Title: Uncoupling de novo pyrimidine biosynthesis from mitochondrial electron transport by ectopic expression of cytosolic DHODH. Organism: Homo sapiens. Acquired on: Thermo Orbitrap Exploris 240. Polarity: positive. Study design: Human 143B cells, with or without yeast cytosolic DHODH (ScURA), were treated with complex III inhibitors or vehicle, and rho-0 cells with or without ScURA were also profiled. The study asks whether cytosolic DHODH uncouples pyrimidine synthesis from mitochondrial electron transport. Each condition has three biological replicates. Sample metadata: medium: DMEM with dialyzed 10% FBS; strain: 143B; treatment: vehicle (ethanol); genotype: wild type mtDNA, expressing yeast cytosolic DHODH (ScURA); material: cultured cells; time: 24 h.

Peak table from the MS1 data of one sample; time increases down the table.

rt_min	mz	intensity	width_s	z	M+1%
10.65	739.637	1.1e5	13	-	-
10.65	213.095	8.8e4	11	-	-
10.65	721.947	8.6e4	14	-	-
10.66	545.980	7.9e5	14	1	11
10.66	563.978	3.4e5	11	1	23
10.66	561.945	1.8e5	13	-	-
10.66	562.994	1.1e5	14	-	-
10.66	583.926	8.6e4	13	-	-
10.66	569.056	6.3e4	10	-	-
10.68	699.962	1.3e5	13	-	-
10.68	643.944	7.7e4	13	-	-
10.68	567.949	6.7e4	14	-	-
10.69	596.945	9.5e4	12	1	61
10.71	161.128	6.1e5	12	1	9
10.71	196.118	3.7e5	20	1	8
10.71	144.102	7.9e4	13	-	-
10.71	156.080	6.2e4	5	-	-
10.72	186.912	9.2e4	18	-	-
10.72	212.102	6.9e4	30	-	-
10.80	178.059	6.6e4	31	-	-
10.85	176.971	7.9e5	42	-	-
10.87	253.023	1.5e5	70	-	-
10.88	251.989	8.5e4	26	-	-
10.88	209.033	8.0e4	59	-	-
10.90	146.165	3.7e5	20	1	9
10.93	194.085	1.0e6	9	-	-
10.96	111.055	2.2e5	4	-	-
10.96	128.954	1.8e5	27	-	-
10.96	108.056	1.7e5	5	-	-
11.02	276.930	6.9e4	17	-	-
11.04	110.071	3.3e5	84	-	-
11.04	318.912	8.9e4	25	-	-
11.04	255.018	6.3e4	77	-	-
11.05	340.894	1.7e5	24	-	-
11.05	362.876	7.3e4	19	-	-
11.05	264.899	6.3e4	26	-	-
11.05	96.957	6.3e4	32	-	-
11.09	194.085	1.1e6	8	-	-
11.09	216.632	2.0e5	13	2	27
11.10	157.988	6.4e4	257	-	-
11.12	111.055	3.8e5	4	-	-
11.12	108.056	3.5e5	5	-	-
11.12	156.991	2.6e5	8	-	-
11.12	115.964	1.6e5	6	-	-
11.12	97.040	1.4e5	6	-	-
11.12	158.986	9.9e4	15	-	-
11.12	129.066	9.7e4	6	-	-
11.15	198.953	9.6e5	27	-	-
11.15	224.165	3.3e5	454	-	-
11.16	428.276	9.8e4	300	-	-
11.16	464.018	7.2e4	11	-	-
11.18	284.197	6.3e5	300	1	18
11.18	542.005	2.6e5	10	-	-
11.20	157.170	1.1e5	40	-	-
11.20	255.098	1.1e5	18	-	-
11.20	841.869	8.6e4	7	-	-
11.20	535.988	7.4e4	8	-	-
11.21	304.066	5.9e5	8	1	15
11.21	360.033	3.4e5	8	1	15
11.21	366.041	3.0e5	10	-	-
11.21	276.071	1.7e5	8	-	-
11.21	258.061	1.1e5	7	-	-
11.21	555.147	1.1e5	8	-	-
11.21	520.010	7.8e4	9	-	-
11.21	563.987	7.6e4	9	-	-
11.21	739.951	7.1e4	6	-	-
11.23	665.129	5.3e5	7	1	32
11.23	520.023	4.1e5	9	-	-
11.23	425.140	3.3e5	7	1	19
11.23	717.970	1.2e5	10	-	-
11.23	660.173	8.9e4	7	-	-
11.23	845.155	7.7e4	12	-	-
11.23	385.073	7.0e4	7	-	-
11.24	695.988	1.7e5	8	-	-
11.24	674.005	1.5e5	8	-	-
11.24	286.056	1.4e5	8	-	-
11.24	257.153	1.2e5	25	-	-
11.24	498.041	8.7e4	10	-	-
11.24	346.062	8.1e4	19	-	-
11.24	788.811	8.0e4	7	-	-
11.24	401.050	7.5e4	8	-	-
11.27	468.183	1.4e5	7	-	-
11.27	779.337	9.9e4	9	-	-
11.27	644.147	6.6e4	9	-	-
11.32	146.165	7.2e5	6	-	-
11.32	188.176	4.9e5	34	-	-
11.32	164.930	3.3e5	7	-	-
11.32	142.948	2.9e5	4	-	-
11.32	128.953	2.5e5	4	-	-
11.32	340.894	2.4e5	4	-	-
11.32	111.055	2.1e5	6	-	-
11.32	108.056	1.9e5	6	-	-
11.32	169.095	1.4e5	10	-	-
11.32	362.876	9.9e4	7	-	-
11.32	129.066	9.5e4	6	-	-
11.32	104.107	7.2e4	7	-	-
11.32	231.069	6.8e4	11	-	-
11.32	289.054	6.7e4	7	-	-
11.32	168.069	6.6e4	9	-	-
11.35	788.946	8.3e4	8	-	-
